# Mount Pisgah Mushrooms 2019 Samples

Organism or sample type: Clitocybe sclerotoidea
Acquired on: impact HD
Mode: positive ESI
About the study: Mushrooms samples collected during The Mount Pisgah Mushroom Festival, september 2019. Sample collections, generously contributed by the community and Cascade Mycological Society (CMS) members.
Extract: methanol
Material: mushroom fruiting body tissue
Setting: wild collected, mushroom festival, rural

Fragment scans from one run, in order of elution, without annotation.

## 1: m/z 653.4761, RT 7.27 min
95.056 10
163.125 8
179.123 10
261.205 13
303.219 31
317.197 131
318.200 22
319.211 20
335.248 22
337.262 55
338.266 16
373.225 48
374.229 11
375.241 13
597.485 9
615.495 13
651.461 9
653.475 999

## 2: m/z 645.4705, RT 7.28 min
95.055 31
111.051 30
135.090 26
179.121 71
277.202 148
278.203 23
293.199 44
313.260 32
333.193 169
334.197 34
337.262 182
338.265 34
351.243 88
389.224 69
613.482 148
614.485 51
643.458 24
645.470 999

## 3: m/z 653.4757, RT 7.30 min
317.197 138
318.200 28
319.210 7
337.264 24
338.267 8
373.226 51
374.229 12
653.476 999

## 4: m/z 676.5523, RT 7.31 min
135.091 115
149.108 104
161.110 114
179.122 635
180.126 86
277.202 839
278.204 174
337.263 641
338.266 161
351.242 546
352.247 136
533.452 171
575.494 93
613.482 999
614.486 454
615.490 123
673.498 262
674.505 123

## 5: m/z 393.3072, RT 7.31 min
69.036 29
109.072 40
171.095 33
183.095 43
197.113 42
199.091 35
209.114 33
211.129 36
214.116 34
215.124 44
224.138 53
241.142 56
253.143 179
254.148 43
267.159 76
268.167 999
269.172 250
393.307 511

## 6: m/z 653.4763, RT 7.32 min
179.122 5
317.197 248
318.201 45
319.206 5
337.264 31
338.268 7
373.226 88
374.229 19
615.488 5
653.476 999

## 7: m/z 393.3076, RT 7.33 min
109.072 40
157.078 37
171.095 37
173.074 37
183.094 45
197.112 47
209.114 39
211.130 48
215.125 48
224.138 70
227.125 43
241.142 49
253.143 185
254.150 43
267.160 78
268.167 999
269.171 242
393.307 478

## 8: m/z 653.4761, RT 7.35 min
184.051 6
277.203 6
317.197 162
318.201 41
337.263 23
338.267 7
373.227 45
374.230 11
653.476 999

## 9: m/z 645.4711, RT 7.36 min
109.072 31
147.092 32
151.088 148
231.194 42
249.205 33
259.191 34
277.202 387
278.207 62
313.261 29
333.193 148
334.197 38
337.263 261
338.266 30
351.243 111
389.221 105
613.483 247
614.484 63
645.470 999

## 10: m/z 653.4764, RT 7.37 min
145.036 7
184.052 8
251.222 6
277.204 6
280.248 7
308.246 8
317.197 259
318.201 53
319.205 8
337.263 30
338.264 7
373.227 67
374.229 16
615.491 5
653.475 999

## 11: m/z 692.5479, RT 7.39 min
133.076 102
147.093 97
151.087 223
179.122 84
259.189 95
261.206 83
277.202 999
278.206 194
337.263 590
338.266 157
339.274 93
351.242 284
352.243 84
597.489 135
599.503 261
613.482 667
614.489 259
689.506 179

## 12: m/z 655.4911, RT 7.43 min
261.209 17
282.268 25
310.299 20
317.197 141
318.198 17
319.212 147
320.216 30
321.224 30
335.245 18
337.262 63
373.225 66
375.243 40
599.507 21
653.476 771
655.491 999

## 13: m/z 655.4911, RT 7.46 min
109.072 13
313.262 17
317.198 93
318.202 15
319.212 209
320.215 40
321.229 19
335.249 24
337.262 56
338.266 18
339.273 16
341.198 26
373.226 60
375.242 49
594.503 12
652.463 12
653.475 365
655.491 999

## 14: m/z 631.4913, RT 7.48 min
95.055 7
105.040 6
109.072 6
261.205 6
262.211 7
313.261 15
314.264 9
319.213 41
320.217 9
337.263 23
353.259 8
375.242 26
376.247 7
574.475 7
615.496 9
628.466 7
629.475 123
631.491 999

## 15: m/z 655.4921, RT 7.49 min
243.193 18
261.207 42
313.261 50
314.267 16
317.199 21
319.213 219
320.217 42
321.227 13
335.248 38
337.263 43
338.265 15
339.277 25
373.227 45
375.243 58
573.486 17
594.504 18
653.475 96
655.491 999

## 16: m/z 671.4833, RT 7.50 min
243.194 33
261.206 78
313.264 107
315.183 76
317.234 33
333.192 193
334.197 36
335.208 34
335.248 54
371.211 28
389.221 79
391.237 32
573.488 111
653.477 220
654.479 82
655.479 30
669.474 47
671.487 999

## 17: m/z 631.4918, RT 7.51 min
183.118 16
251.221 15
301.202 13
313.262 41
314.266 13
317.199 25
319.212 76
335.246 13
337.262 29
353.258 12
373.225 11
375.242 73
376.244 22
574.479 17
615.494 15
628.466 19
629.477 477
631.491 999

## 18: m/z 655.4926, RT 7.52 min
135.090 17
243.195 22
261.207 49
277.203 17
313.260 55
314.268 13
317.197 20
319.213 160
320.217 35
335.247 52
337.264 32
339.280 63
373.225 40
375.242 54
589.481 23
599.504 15
653.475 87
655.492 999

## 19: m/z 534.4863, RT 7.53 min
88.078 53
97.011 70
105.043 73
111.089 65
113.104 51
250.237 179
262.238 999
263.239 194
280.248 126
282.266 137
513.481 355
514.491 81
515.455 95
531.385 96
531.445 119
531.490 204
532.358 64
532.486 59

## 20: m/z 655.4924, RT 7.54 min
179.121 23
261.206 30
277.201 39
301.205 16
313.263 41
317.195 17
319.213 140
320.216 25
335.248 36
337.262 23
339.280 56
340.282 15
351.243 40
375.242 62
589.481 50
590.484 33
653.476 49
655.492 999

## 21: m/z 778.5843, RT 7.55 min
184.053 278
185.056 11
301.202 11
589.482 6
655.496 47
656.499 20
775.548 10
776.547 8
778.585 999

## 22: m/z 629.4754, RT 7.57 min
277.201 10
313.263 20
314.265 7
317.197 90
318.197 19
319.208 5
335.247 7
337.265 5
351.242 6
373.225 56
374.233 11
375.244 5
615.493 5
627.464 7
629.475 999

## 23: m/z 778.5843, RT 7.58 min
124.973 18
172.110 15
184.052 690
185.056 27
589.481 20
655.496 65
656.496 21
775.541 44
776.552 26
778.583 999

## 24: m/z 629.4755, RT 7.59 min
135.090 5
179.122 13
277.203 15
313.261 27
314.265 8
317.197 176
318.200 37
319.206 6
339.280 11
351.243 10
373.227 124
374.230 32
615.498 9
629.475 999

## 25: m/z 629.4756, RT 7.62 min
135.091 5
179.122 15
277.202 15
313.262 18
317.197 156
318.200 27
339.278 11
351.241 6
373.226 65
374.230 18
615.499 10
629.475 999

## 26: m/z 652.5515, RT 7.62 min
135.090 102
151.087 125
179.121 182
277.202 594
278.206 121
308.245 81
313.261 232
317.197 999
318.202 148
319.212 152
337.262 122
339.279 370
351.244 229
373.227 516
375.243 80
589.481 327
590.488 130
615.499 167

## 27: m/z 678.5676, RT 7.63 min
99.051 121
121.073 128
135.091 241
179.122 558
277.202 999
333.229 149
339.278 766
340.278 173
351.243 410
352.251 130
435.279 248
590.473 237
615.497 757
616.501 435
675.432 578
675.518 387
676.433 264
676.528 189

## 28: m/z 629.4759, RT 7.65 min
109.072 5
135.091 7
179.122 8
277.203 19
313.261 19
314.265 7
317.198 195
318.201 39
319.207 7
339.278 8
349.226 8
373.227 63
374.229 22
615.499 9
629.475 999

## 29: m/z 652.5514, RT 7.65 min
151.088 172
179.122 154
184.052 65
277.202 674
278.205 118
313.264 209
317.197 999
318.200 130
319.213 100
339.278 246
351.244 213
373.226 374
374.230 84
588.489 80
589.482 231
590.484 105
615.500 187
649.492 68

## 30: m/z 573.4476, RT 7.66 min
95.057 19
107.057 20
120.060 21
123.052 26
137.073 22
151.088 27
205.100 22
221.096 23
221.134 24
276.260 19
277.200 28
317.196 254
318.201 59
570.442 31
571.305 36
571.409 42
571.463 104
573.446 999

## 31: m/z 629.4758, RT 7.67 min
109.073 9
151.088 12
277.202 29
313.262 47
314.266 8
317.197 346
318.200 58
319.206 9
339.277 12
373.227 129
374.230 35
615.498 8
627.461 10
629.475 999

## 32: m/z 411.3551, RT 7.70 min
81.038 42
95.056 84
109.073 71
121.038 999
121.073 31
122.041 76
123.091 82
133.038 42
135.055 85
135.090 29
137.107 39
147.056 213
149.107 45
159.059 44
161.074 133
173.073 57
175.089 48
409.339 31

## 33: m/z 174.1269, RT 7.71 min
100.083 128
172.111 290
174.127 999

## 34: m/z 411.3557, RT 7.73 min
81.038 30
83.053 22
95.056 61
97.070 25
109.072 99
121.037 999
122.041 89
123.089 29
133.039 36
135.055 51
137.107 24
147.056 171
159.056 22
161.074 116
165.143 29
173.075 33
175.089 43
201.108 23

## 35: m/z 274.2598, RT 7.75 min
88.046 65
91.023 33
102.060 32
105.041 38
106.059 71
179.070 39
191.065 33
218.095 34
230.131 32
230.227 32
254.232 35
256.249 229
274.260 999

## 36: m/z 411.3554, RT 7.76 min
95.054 121
97.068 40
105.037 44
109.075 62
121.038 999
121.074 57
123.090 62
135.055 73
137.108 95
147.055 178
149.110 62
161.073 165
173.076 93
175.092 62
201.107 41
237.096 44
368.378 64
409.183 69

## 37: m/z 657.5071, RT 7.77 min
135.093 16
303.217 23
317.198 64
318.201 20
319.212 110
320.214 26
321.229 54
337.261 36
339.277 41
341.195 18
373.226 87
375.240 45
377.254 26
589.358 43
611.444 18
654.479 23
655.491 340
657.507 999

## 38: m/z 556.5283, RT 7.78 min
95.054 34
252.253 223
253.256 45
256.248 149
264.253 999
265.254 205
266.258 41
282.266 588
283.268 105
300.277 374
301.280 91
318.288 143
520.504 88
521.510 48
538.517 421
539.520 168
540.527 39
556.531 50

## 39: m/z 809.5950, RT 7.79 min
137.107 16
195.077 15
317.198 29
319.212 24
491.366 26
513.354 60
514.353 28
529.345 68
530.352 23
599.505 69
600.507 15
635.467 15
637.481 79
638.480 27
806.556 38
806.637 15
807.579 150
809.595 999

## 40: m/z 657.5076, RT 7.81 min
262.238 15
317.197 12
319.213 94
320.218 24
321.229 37
337.266 12
339.278 30
341.198 17
373.225 96
374.231 26
375.242 35
460.291 12
521.447 12
589.343 13
654.479 11
655.443 30
655.493 120
657.508 999

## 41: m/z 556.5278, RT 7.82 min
95.055 52
109.072 67
121.074 52
122.069 55
123.015 68
197.057 62
252.253 181
253.251 77
264.254 999
265.258 141
282.266 227
283.260 54
300.279 127
301.282 71
520.510 71
538.517 185
540.523 49
554.425 53

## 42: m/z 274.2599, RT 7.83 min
88.043 34
102.062 45
105.041 51
106.056 130
148.061 53
154.100 33
191.064 43
230.127 66
254.229 35
256.246 187
257.254 42
272.218 34
274.260 999

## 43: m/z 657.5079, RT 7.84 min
303.218 23
317.193 9
319.213 140
320.216 30
321.225 26
337.263 11
339.281 31
340.282 11
341.197 10
373.226 65
374.230 13
375.240 35
376.243 8
377.256 9
589.363 13
654.485 9
655.494 58
657.507 999

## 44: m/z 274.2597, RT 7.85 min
88.044 61
106.058 87
123.090 29
256.249 273
272.131 35
274.260 999

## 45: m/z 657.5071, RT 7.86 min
121.073 8
303.218 13
319.213 149
320.217 30
321.230 15
337.263 13
339.280 19
340.285 6
341.285 6
355.213 6
373.224 42
375.242 45
376.244 11
521.455 6
654.484 7
654.527 6
655.496 38
657.508 999

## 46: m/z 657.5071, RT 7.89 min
181.100 9
303.220 9
319.213 209
320.217 36
321.226 11
339.277 23
340.282 8
341.296 12
373.227 18
375.242 71
376.242 19
377.262 10
377.311 15
589.360 9
654.485 9
654.521 9
655.492 27
657.507 999

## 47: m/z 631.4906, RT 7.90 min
313.260 34
319.213 158
320.216 42
339.278 25
351.216 23
375.243 72
376.243 24
474.307 21
475.317 14
530.374 23
531.376 15
586.438 16
628.518 28
629.094 15
629.431 17
629.480 45
629.551 34
631.490 999

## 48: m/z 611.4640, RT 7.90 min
118.057 14
209.096 17
282.263 23
303.216 12
310.303 21
331.214 488
332.217 100
333.222 20
335.172 81
336.174 21
511.369 12
513.346 10
608.418 43
609.309 11
609.353 13
609.426 42
609.488 19
611.463 999

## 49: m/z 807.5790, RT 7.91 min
105.041 26
146.958 166
317.196 109
465.233 32
513.353 46
527.333 70
528.336 27
599.499 56
621.483 184
622.492 60
635.462 100
636.469 32
637.479 62
745.479 111
746.486 69
804.555 140
805.553 104
807.578 999

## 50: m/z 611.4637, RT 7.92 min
209.095 10
277.165 24
310.303 10
313.263 13
331.213 460
332.179 11
332.218 101
333.222 26
335.171 96
336.180 18
370.224 10
511.374 11
608.419 40
608.510 12
609.328 17
609.420 25
609.524 12
611.464 999

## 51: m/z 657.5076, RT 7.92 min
109.071 6
137.106 6
301.204 6
317.197 13
319.213 199
320.217 27
339.278 21
341.199 8
341.294 28
342.290 6
373.231 14
375.243 69
376.241 20
377.249 11
589.352 13
655.366 6
655.494 72
657.507 999

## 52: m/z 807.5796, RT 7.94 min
146.957 239
277.204 38
317.195 110
513.352 51
527.334 54
599.501 73
600.508 43
621.483 150
622.491 95
635.466 51
636.475 29
637.478 73
638.487 29
745.483 125
746.483 38
804.559 124
805.558 144
807.577 999

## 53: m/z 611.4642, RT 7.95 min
277.166 18
326.261 19
331.214 603
332.216 148
333.225 19
335.172 79
336.172 14
370.224 41
371.228 15
511.376 19
608.421 140
609.426 69
611.465 999

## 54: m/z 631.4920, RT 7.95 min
104.077 40
319.213 179
335.245 40
375.243 47
376.246 34
418.246 34
474.310 199
475.311 76
530.380 156
531.374 48
586.438 196
587.444 55
628.465 42
628.525 35
629.355 33
629.475 94
629.518 82
631.492 999

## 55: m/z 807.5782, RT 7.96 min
121.073 68
146.956 470
317.200 105
465.228 76
513.355 88
527.330 78
599.507 192
601.520 94
621.484 372
622.488 179
637.482 299
638.488 90
745.486 421
746.485 168
803.602 61
804.559 407
805.565 429
807.575 999

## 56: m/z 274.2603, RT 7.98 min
88.045 117
91.024 54
105.038 28
106.057 120
107.056 44
137.035 26
148.061 52
179.066 38
254.230 56
256.250 100
272.240 28
274.260 999

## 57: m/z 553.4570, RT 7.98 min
79.022 46
86.066 42
95.054 43
105.040 68
237.093 68
256.246 44
264.257 78
276.253 75
281.282 46
282.268 98
509.500 48
550.488 106
550.624 796
551.276 68
551.347 62
551.444 44
551.630 324
553.455 999

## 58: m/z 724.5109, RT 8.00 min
149.072 523
363.166 233
419.222 163
449.300 127
455.195 142
475.293 133
511.256 383
512.259 145
567.317 684
568.327 240
623.384 999
623.499 204
624.388 673
679.449 156
685.438 180
721.490 137
721.557 159
724.521 145

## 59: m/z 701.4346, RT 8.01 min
105.041 38
122.071 34
123.054 43
280.252 29
326.278 27
355.056 68
438.195 31
545.453 28
601.514 35
605.465 28
645.369 999
646.375 388
647.375 62
698.527 51
698.574 67
699.401 27
699.526 141
699.623 42

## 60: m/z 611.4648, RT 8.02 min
88.080 92
118.057 81
123.090 71
137.033 60
163.129 67
299.292 81
310.298 231
331.212 674
332.217 122
333.227 155
365.098 64
513.350 131
608.428 62
608.478 98
609.329 82
609.413 63
609.514 110
611.468 999

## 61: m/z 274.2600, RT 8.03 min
70.031 48
88.045 91
102.061 89
105.041 43
106.057 87
117.041 34
155.061 35
203.073 26
228.216 25
233.118 52
254.235 69
256.248 102
257.251 65
274.260 999

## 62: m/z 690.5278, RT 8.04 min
120.937 195
123.091 92
149.106 95
333.233 95
547.469 627
548.472 239
571.472 495
572.472 160
575.495 113
589.480 193
593.454 546
594.460 288
622.540 999
623.540 506
624.544 155
625.479 136
687.492 235
688.483 109

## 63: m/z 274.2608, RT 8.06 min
70.030 28
88.044 118
102.063 48
105.041 26
106.057 68
161.082 27
184.960 26
191.070 30
217.087 26
230.124 61
230.230 74
233.116 30
254.231 40
256.247 249
257.254 34
274.260 999

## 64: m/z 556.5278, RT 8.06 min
83.052 62
109.073 74
123.052 59
254.268 91
266.270 382
267.271 129
272.245 170
284.281 656
285.283 69
299.048 48
302.291 48
520.503 140
538.519 999
539.523 386
540.526 94
553.460 394
554.458 273
556.526 56

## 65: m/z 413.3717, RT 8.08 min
79.022 58
95.055 74
97.035 566
98.038 72
105.043 56
109.036 999
110.039 87
119.059 78
121.075 68
123.053 180
133.074 47
149.108 53
159.093 75
163.089 55
213.145 53
255.194 47
395.362 104
413.369 442

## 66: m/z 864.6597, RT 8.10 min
277.206 19
435.202 15
493.401 11
561.454 14
575.506 27
605.239 14
617.466 13
626.349 13
703.534 14
730.404 49
731.407 14
861.489 102
861.566 74
861.687 12
862.487 75
862.551 50
862.589 51
864.661 999

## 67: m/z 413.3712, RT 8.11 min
81.038 69
93.039 70
95.056 81
97.035 609
109.036 999
109.073 57
110.040 99
123.054 181
123.089 57
147.092 65
159.094 74
163.089 96
173.110 76
187.127 76
199.129 59
255.193 57
395.361 83
413.370 604

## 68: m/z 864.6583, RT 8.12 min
179.159 31
184.054 43
223.075 36
527.372 61
575.503 62
576.507 39
601.520 27
605.232 25
610.459 33
625.343 35
730.414 205
731.405 103
732.414 37
861.489 192
861.579 103
862.487 131
862.528 169
864.660 999

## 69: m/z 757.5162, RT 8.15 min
81.038 27
95.055 44
109.073 47
123.089 27
137.107 24
154.987 52
161.110 25
175.125 26
245.209 34
263.222 132
264.225 21
337.263 83
338.265 29
573.484 38
597.486 30
599.502 999
600.506 473
601.513 102

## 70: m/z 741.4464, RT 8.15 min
124.912 54
142.923 56
263.223 29
337.264 28
377.311 130
378.313 43
433.302 111
434.306 41
461.199 395
462.201 71
599.505 106
600.510 37
601.520 48
623.501 73
640.498 43
721.480 37
739.432 35
741.446 999

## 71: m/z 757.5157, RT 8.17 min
81.038 28
95.055 57
109.073 30
123.090 25
137.107 31
147.092 22
149.108 21
154.986 42
245.212 41
263.222 131
264.226 31
337.263 79
338.268 24
599.502 999
600.505 452
601.508 104

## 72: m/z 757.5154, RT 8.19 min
81.038 28
95.055 45
109.072 37
121.073 24
123.090 36
137.107 26
154.987 47
163.125 21
245.211 33
263.222 131
337.262 92
599.502 999
600.505 448
601.510 90

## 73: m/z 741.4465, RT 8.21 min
105.039 21
122.070 30
124.910 51
142.924 56
263.219 22
377.310 65
378.318 30
433.299 40
434.319 20
461.200 390
462.202 124
463.306 22
599.504 131
600.505 74
601.506 30
623.505 24
738.598 23
741.446 999

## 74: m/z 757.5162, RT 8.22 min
81.037 26
95.055 39
107.057 20
109.071 35
121.074 22
123.089 33
135.092 25
154.985 42
161.109 23
245.210 31
263.221 152
337.263 78
599.502 999
600.505 427
601.510 96
